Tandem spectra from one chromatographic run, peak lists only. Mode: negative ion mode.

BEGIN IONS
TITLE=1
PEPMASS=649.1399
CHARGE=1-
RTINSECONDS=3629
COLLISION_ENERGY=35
605.1199 100
605.9258 3
630.3432 5
631.2261 4
END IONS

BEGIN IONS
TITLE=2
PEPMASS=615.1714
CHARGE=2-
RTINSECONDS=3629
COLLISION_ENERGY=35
427.2925 37
469.1056 100
471.2411 72
513.2660 24
542.1876 20
553.1672 22
571.3300 18
584.3222 16
717.3420 20
761.0751 41
END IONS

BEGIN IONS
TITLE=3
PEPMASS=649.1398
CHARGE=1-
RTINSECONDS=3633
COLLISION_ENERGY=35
587.2449 2
605.2114 100
630.2950 6
631.3467 4
END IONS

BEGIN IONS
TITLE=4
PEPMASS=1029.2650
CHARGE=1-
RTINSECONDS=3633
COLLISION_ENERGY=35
821.1387 3
985.0812 100
END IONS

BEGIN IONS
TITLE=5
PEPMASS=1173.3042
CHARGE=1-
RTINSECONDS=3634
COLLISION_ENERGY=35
469.1103 3
964.8479 3
1087.0880 2
1129.1138 100
END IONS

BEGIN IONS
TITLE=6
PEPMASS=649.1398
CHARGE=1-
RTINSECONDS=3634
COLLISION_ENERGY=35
255.1831 5
574.1647 7
588.4066 5
599.4817 4
603.7764 10
605.0424 5
606.2739 100
631.4582 15
632.4005 9
641.8715 9
END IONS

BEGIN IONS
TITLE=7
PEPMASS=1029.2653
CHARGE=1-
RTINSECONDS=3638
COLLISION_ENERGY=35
985.4103 24
986.2288 100
END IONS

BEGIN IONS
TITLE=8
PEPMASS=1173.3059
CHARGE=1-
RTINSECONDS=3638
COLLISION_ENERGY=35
469.1234 5
1129.1478 100
END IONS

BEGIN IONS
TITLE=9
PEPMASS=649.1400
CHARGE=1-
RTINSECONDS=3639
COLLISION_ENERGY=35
605.1320 100
606.4073 3
616.0398 2
630.1948 5
631.1747 7
END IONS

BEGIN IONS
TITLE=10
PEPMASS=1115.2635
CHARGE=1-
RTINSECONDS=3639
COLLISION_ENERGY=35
987.0457 6
1027.5677 7
1028.4819 19
1029.1687 100
1031.0319 5
1055.3749 3
1072.4026 10
1073.1367 15
END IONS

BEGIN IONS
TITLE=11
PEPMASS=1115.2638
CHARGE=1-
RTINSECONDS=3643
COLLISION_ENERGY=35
985.2012 4
1027.0555 100
1029.0321 5
1070.8848 27
END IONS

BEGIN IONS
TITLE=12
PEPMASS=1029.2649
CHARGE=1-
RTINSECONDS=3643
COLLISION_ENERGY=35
822.3596 2
944.3116 3
985.4999 34
986.2150 100
END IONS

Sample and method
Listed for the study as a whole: Petroselinum crispum, blank sample
Mass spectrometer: LTQ-FT (Thermo Fisher Scientific)
Sample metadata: cultivar: Paramount; tissue: shoot; organism: Petroselinum crispum; treatment: greenhouse grown
Study: LC-MS analysis of parsley
